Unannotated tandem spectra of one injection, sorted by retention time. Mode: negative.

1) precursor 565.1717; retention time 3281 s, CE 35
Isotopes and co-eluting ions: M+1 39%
strong (>30%): 369.235 535.317
medium (5-30%): 269.027 270.094 271.105 314.196 315.214 324.045 342.004 368.074 385.169 386.220 461.196 491.315 521.266 547.231
weak (<5%): 256.205 355.175

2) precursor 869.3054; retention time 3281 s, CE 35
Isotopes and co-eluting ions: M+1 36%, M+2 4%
strong (>30%): 272.118 304.195 306.145 564.330 596.192 597.314 598.289 741.376 742.393 852.320 853.338
medium (5-30%): 254.112 291.242 292.288 565.418 566.431 740.293 826.463

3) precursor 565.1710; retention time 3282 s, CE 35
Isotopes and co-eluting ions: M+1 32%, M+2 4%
strong (>30%): 315.152 369.277 491.351 535.222
medium (5-30%): 269.212 270.131 271.163 314.176 324.211 342.091 385.208 386.126 503.324 505.391 517.328 520.972 547.216
weak (<5%): 368.095

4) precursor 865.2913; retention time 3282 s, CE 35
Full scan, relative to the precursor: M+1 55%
strong (>30%): 311.139 357.295 505.322 517.182 535.306 553.199
medium (5-30%): 343.181 411.228 491.398 507.274 539.187 697.410 821.285 846.478 847.367
weak (<5%): 296.146 521.308 843.101

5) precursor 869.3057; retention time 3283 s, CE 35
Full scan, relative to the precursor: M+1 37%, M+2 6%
strong (>30%): 291.205 304.215 564.283 596.245 597.319 740.280 741.260 851.318
medium (5-30%): 254.058 272.089 306.066 323.118 565.393 722.371 825.502 852.329
weak (<5%): 578.127

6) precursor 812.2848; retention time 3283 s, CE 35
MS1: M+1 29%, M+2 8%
strong (>30%): 504.250 794.365
medium (5-30%): 486.297 538.175 740.383 776.387
weak (<5%): 375.249

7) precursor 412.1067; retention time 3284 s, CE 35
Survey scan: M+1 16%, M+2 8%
strong (>30%): 161.942 368.191
medium (5-30%): 283.198
weak (<5%): 366.053 384.965 394.408

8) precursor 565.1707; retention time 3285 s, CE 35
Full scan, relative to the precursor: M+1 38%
strong (>30%): 369.242 491.348 535.276
medium (5-30%): 256.233 271.216 314.149 315.242 324.162 342.034 355.278 368.173 385.145 386.139 461.328 503.277 505.269 521.443 547.279

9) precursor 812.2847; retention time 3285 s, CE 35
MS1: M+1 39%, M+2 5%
strong (>30%): 504.297 794.327
medium (5-30%): 486.264 538.281 740.284 776.365

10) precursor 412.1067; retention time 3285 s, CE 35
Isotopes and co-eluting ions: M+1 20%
strong (>30%): 162.007 368.078
medium (5-30%): 205.858 283.067 316.258 324.238 341.405 365.935 394.200 395.443 398.045
weak (<5%): 315.370 381.448

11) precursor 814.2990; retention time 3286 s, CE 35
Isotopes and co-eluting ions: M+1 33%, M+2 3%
strong (>30%): 504.221 538.247 795.292 796.300
medium (5-30%): 375.264 486.250 505.211 506.270 520.163 539.129 545.214 741.327
weak (<5%): 540.327 632.257 777.340 778.325

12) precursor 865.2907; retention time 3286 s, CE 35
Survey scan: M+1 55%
strong (>30%): 311.151 357.277 505.205 507.220 517.184 535.146 553.250
medium (5-30%): 306.252 342.982 411.335 503.209 539.391 817.374 821.096 832.400 845.683 846.432 847.465

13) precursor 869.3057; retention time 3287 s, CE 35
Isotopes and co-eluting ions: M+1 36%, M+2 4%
strong (>30%): 291.289 304.198 564.366 596.358 740.401 851.328
medium (5-30%): 254.170 272.186 306.200 323.257 479.240 578.475 592.273 739.796 825.247 839.216 850.423
weak (<5%): 562.079

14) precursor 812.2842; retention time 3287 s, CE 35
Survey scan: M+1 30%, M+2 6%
strong (>30%): 504.301 794.382
medium (5-30%): 486.288 538.258 740.330 776.326

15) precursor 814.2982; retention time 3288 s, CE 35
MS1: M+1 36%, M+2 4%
strong (>30%): 504.242 538.256 795.339 796.377
medium (5-30%): 375.271 486.230 505.244 506.241 520.233 539.161 545.321 777.349
weak (<5%): 540.160 741.400 742.475 778.297

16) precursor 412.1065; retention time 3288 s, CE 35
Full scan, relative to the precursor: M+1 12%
strong (>30%): 162.055 368.174
medium (5-30%): 283.207 291.148 316.242 333.410 334.279 340.847 352.978 365.931 367.372 383.284 384.121 403.412
weak (<5%): 206.995 343.147 375.964 394.462

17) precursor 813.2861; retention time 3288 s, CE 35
strong (>30%): 504.231 794.343 795.339
medium (5-30%): 486.246 505.247 538.207 545.182 740.286 776.306
weak (<5%): 539.239 741.338

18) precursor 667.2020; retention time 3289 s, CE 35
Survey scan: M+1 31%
strong (>30%): 311.156 337.179 355.246 637.358 649.268
medium (5-30%): 219.076 296.200 307.186 308.164 310.038 322.126 323.174 325.253 327.355 341.244 517.288 639.393
weak (<5%): 279.152

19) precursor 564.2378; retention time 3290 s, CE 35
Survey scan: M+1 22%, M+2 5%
strong (>30%): 520.300
medium (5-30%): 269.099 270.183
weak (<5%): 432.280

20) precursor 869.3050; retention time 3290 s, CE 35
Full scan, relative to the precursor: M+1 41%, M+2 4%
strong (>30%): 304.197 596.201 740.298 851.532
medium (5-30%): 254.114 272.148 291.233 306.189 323.264 389.137 479.319 564.394 673.306 825.421 850.713
weak (<5%): 578.344 592.269 722.404

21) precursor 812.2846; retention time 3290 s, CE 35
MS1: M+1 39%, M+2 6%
strong (>30%): 504.277 538.235 795.302 796.442
medium (5-30%): 375.225 486.171 505.281 506.325 520.180 539.254 545.216

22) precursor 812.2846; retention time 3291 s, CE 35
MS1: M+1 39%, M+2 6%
strong (>30%): 504.229 794.317 795.324
medium (5-30%): 486.203 505.210 538.269 740.341 776.271
weak (<5%): 545.156

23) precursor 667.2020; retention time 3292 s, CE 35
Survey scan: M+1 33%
strong (>30%): 311.146 325.162 337.199 355.225 637.287 649.253
medium (5-30%): 219.136 292.172 296.143 307.206 310.257 322.224 323.140 327.207 341.235 517.341 639.369
weak (<5%): 308.186

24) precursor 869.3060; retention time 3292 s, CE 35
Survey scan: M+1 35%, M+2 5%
strong (>30%): 291.271 304.193 564.236 596.233 740.367 851.269
medium (5-30%): 254.158 272.243 305.988 323.318 578.218 592.223 673.231 824.528 825.527 850.249
weak (<5%): 389.220 479.284

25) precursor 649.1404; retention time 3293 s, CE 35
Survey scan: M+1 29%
strong (>30%): 603.383 605.229
medium (5-30%): 337.228 417.390 473.490 542.380 602.406 617.092
weak (<5%): 355.290 569.392 630.310 631.249

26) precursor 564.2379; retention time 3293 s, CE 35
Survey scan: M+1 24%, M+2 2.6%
strong (>30%): 521.390
medium (5-30%): 369.258 491.321 520.340 535.349
weak (<5%): 315.154 503.295

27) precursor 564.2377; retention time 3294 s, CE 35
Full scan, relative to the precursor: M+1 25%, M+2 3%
strong (>30%): 520.298
weak (<5%): 486.412

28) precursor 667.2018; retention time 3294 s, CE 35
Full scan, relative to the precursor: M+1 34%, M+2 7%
strong (>30%): 311.159 337.234 355.173 637.259 649.239
medium (5-30%): 219.011 292.151 295.212 296.305 307.216 310.284 322.133 323.242 325.168 327.218 341.114 517.344 639.323

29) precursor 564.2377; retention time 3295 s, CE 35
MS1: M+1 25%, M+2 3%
strong (>30%): 521.315
medium (5-30%): 369.178 487.422 520.330 535.322
weak (<5%): 503.326

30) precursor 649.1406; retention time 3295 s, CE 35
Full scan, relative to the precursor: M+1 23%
strong (>30%): 602.216 603.247 605.354
medium (5-30%): 322.279 417.240 473.227 585.417 604.677 631.436

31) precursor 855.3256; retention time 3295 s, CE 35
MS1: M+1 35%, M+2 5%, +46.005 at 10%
strong (>30%): 306.095 379.098 548.266 726.374 837.098
medium (5-30%): 254.153 272.101 275.226 288.238 353.113 380.276 419.345 530.274 547.336 582.170 793.498 811.316
weak (<5%): 566.206

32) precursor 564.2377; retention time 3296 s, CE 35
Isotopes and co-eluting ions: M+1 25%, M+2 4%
strong (>30%): 520.315 521.278
medium (5-30%): 369.303 486.434 503.378 535.348
weak (<5%): 487.291

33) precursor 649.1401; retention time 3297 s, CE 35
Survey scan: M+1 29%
strong (>30%): 602.061 603.259 605.244
medium (5-30%): 311.169 369.186 417.202 458.408 472.912 579.632 586.300 604.191 606.456 631.449
weak (<5%): 473.579 567.461

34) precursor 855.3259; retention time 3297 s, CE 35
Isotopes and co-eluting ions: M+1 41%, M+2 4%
strong (>30%): 306.168 379.182 548.248 726.397 837.290
medium (5-30%): 254.196 272.193 275.215 288.174 419.296 496.811 497.451 530.332 582.328 793.537 811.417 836.489
weak (<5%): 810.370

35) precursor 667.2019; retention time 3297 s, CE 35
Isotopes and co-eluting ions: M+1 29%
strong (>30%): 311.082 312.171 323.124 337.216 338.121 355.173 637.327 638.376 649.341 650.396
medium (5-30%): 219.075 308.245 322.202 324.192 325.241 326.140 356.236 517.323

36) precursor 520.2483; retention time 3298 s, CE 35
strong (>30%): 395.257 486.296
medium (5-30%): 361.131 468.321 474.366 502.217
weak (<5%): 411.203

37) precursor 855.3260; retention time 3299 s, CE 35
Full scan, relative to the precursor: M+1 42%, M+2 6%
strong (>30%): 306.161 548.300 726.310
medium (5-30%): 254.153 272.207 288.210 335.194 379.221 380.210 395.291 530.281 547.418 582.321 793.498 810.704 811.554 836.481 837.305

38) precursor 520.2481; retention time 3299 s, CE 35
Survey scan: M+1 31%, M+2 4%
strong (>30%): 395.243 468.393 486.299
medium (5-30%): 361.298 411.238 474.307 502.266
weak (<5%): 367.394

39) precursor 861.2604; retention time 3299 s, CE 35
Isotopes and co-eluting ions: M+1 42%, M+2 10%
strong (>30%): 443.186 503.280
medium (5-30%): 325.242 327.142 359.219 401.111 829.391 843.469
weak (<5%): 517.158 831.275

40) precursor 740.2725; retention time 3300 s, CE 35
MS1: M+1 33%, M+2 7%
strong (>30%): 306.128 564.327 704.275 722.315
medium (5-30%): 254.207 272.253 640.278 692.462 695.597 696.447 721.472
weak (<5%): 288.041 622.346

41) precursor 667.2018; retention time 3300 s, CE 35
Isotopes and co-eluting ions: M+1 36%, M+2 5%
strong (>30%): 311.144 312.103 323.149 337.178 338.216 637.225 638.339 650.382
medium (5-30%): 219.074 307.221 324.151 325.140 326.228 355.215 356.260 518.265 624.268 649.263

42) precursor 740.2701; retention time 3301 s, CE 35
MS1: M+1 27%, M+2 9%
strong (>30%): 306.180 564.227
medium (5-30%): 272.098 622.336 692.436 695.762 696.444 704.413 721.555 722.318
weak (<5%): 254.179 640.306

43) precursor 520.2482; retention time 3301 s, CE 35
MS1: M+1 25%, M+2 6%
strong (>30%): 395.165 486.354
medium (5-30%): 361.179 411.342 468.360 502.336
weak (<5%): 367.275 442.462

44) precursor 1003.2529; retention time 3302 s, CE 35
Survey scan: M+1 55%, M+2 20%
strong (>30%): 855.413 856.232 873.318 874.469 912.916 958.423 959.485 969.884
medium (5-30%): 538.406 777.366 793.195 826.258 827.588 915.339 921.715 952.442 966.338 970.694

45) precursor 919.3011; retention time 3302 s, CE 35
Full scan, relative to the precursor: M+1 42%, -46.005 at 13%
strong (>30%): 515.170 524.503 539.822 689.525 722.604 736.849 833.766 870.612 871.603 872.847 887.343 900.631 901.602
medium (5-30%): 417.317 776.642 874.530 875.230 889.165

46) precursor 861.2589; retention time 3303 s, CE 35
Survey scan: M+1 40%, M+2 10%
strong (>30%): 443.160 503.192
medium (5-30%): 283.119 327.142 359.209 373.227 401.293 517.393 829.238 831.355
weak (<5%): 817.457 843.298

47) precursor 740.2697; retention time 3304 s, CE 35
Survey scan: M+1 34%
strong (>30%): 564.320
medium (5-30%): 272.164 306.175 692.426 696.330 704.296 722.075

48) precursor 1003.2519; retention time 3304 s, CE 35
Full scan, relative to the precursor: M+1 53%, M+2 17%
strong (>30%): 794.304 855.444 873.283 943.358 958.463 984.137
medium (5-30%): 395.349 496.265 841.821 843.589 907.986 929.870 934.575 952.287 970.228 981.278 982.798 985.836

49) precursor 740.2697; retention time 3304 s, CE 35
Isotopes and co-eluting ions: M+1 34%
strong (>30%): 564.274 565.318
medium (5-30%): 254.092 272.184 306.222 307.227 692.403 693.365 696.313 697.238 704.302 705.377 722.279 723.286
weak (<5%): 273.214 623.354

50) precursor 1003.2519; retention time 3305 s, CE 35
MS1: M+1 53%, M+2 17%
strong (>30%): 397.238 411.235 629.827 795.394 826.493 840.362 874.445 908.276 941.752 958.196 960.510 971.500 972.383 985.021 986.384
medium (5-30%): 843.224 856.559 886.528

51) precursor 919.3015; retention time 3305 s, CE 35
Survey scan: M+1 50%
strong (>30%): 545.404 722.547 845.298 875.287 900.336 901.304
medium (5-30%): 367.356 387.158 416.121 506.596 557.348 560.290 612.077 691.005 857.407 887.255 888.112 889.273

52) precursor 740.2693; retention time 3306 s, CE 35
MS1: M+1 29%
strong (>30%): 564.235 565.230
medium (5-30%): 272.164 306.125 307.168 693.398 704.393 705.351 722.235 723.295
weak (<5%): 273.142 679.057 697.422

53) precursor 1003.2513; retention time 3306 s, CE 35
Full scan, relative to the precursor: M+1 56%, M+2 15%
strong (>30%): 794.242 807.337 855.094 873.363 940.159 941.414 942.499 970.325
medium (5-30%): 497.474 796.355 813.407 874.625 884.472 899.456 905.756 934.409 980.452 985.396

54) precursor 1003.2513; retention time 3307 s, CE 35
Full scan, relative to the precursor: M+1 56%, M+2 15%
strong (>30%): 581.127 946.485 959.340 960.459 971.329
medium (5-30%): 380.236 546.344 611.453 640.620 827.603 844.223 856.244 874.330 883.488 943.210 973.490 981.080 985.393

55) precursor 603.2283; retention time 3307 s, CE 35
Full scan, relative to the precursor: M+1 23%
strong (>30%): 557.252
medium (5-30%): 178.840 293.234 455.678 474.486 513.935 514.994 536.862 543.238 559.493 575.224 585.218
weak (<5%): 241.019 418.013 480.277 584.379

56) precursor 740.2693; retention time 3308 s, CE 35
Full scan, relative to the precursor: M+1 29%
strong (>30%): 565.271 566.327 724.310
medium (5-30%): 272.091 273.178 306.158 307.131 308.287 564.335 694.418 705.794 706.430 723.439
weak (<5%): 698.490

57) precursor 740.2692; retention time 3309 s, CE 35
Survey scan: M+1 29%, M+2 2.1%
strong (>30%): 565.233
medium (5-30%): 272.087 306.140 307.198 564.228 693.501 704.789 705.440 722.807 723.441
weak (<5%): 273.131 641.361

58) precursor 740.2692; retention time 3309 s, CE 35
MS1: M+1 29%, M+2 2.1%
strong (>30%): 565.471 566.252
medium (5-30%): 254.074 272.138 306.033 307.212 308.177 564.318 694.396 698.425 705.815 706.504 723.662 724.394
weak (<5%): 624.247 642.317 680.373

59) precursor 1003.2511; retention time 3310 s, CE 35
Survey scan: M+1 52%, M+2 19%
strong (>30%): 795.421 959.319 960.214 985.410 988.966
medium (5-30%): 538.821 611.103 723.104 794.314 797.323 807.370 850.510 941.505 946.017 950.310 958.123 971.656 972.368

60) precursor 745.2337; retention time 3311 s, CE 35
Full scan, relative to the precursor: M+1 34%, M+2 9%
strong (>30%): 269.092 545.242
medium (5-30%): 475.364 563.231

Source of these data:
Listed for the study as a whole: Petroselinum crispum, blank sample
Acquired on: LTQ-FT (Thermo Fisher Scientific)
Sample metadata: tissue: root; treatment: cultivation shelf grown; organism: Petroselinum crispum
Data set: LC-MS analysis of parsley
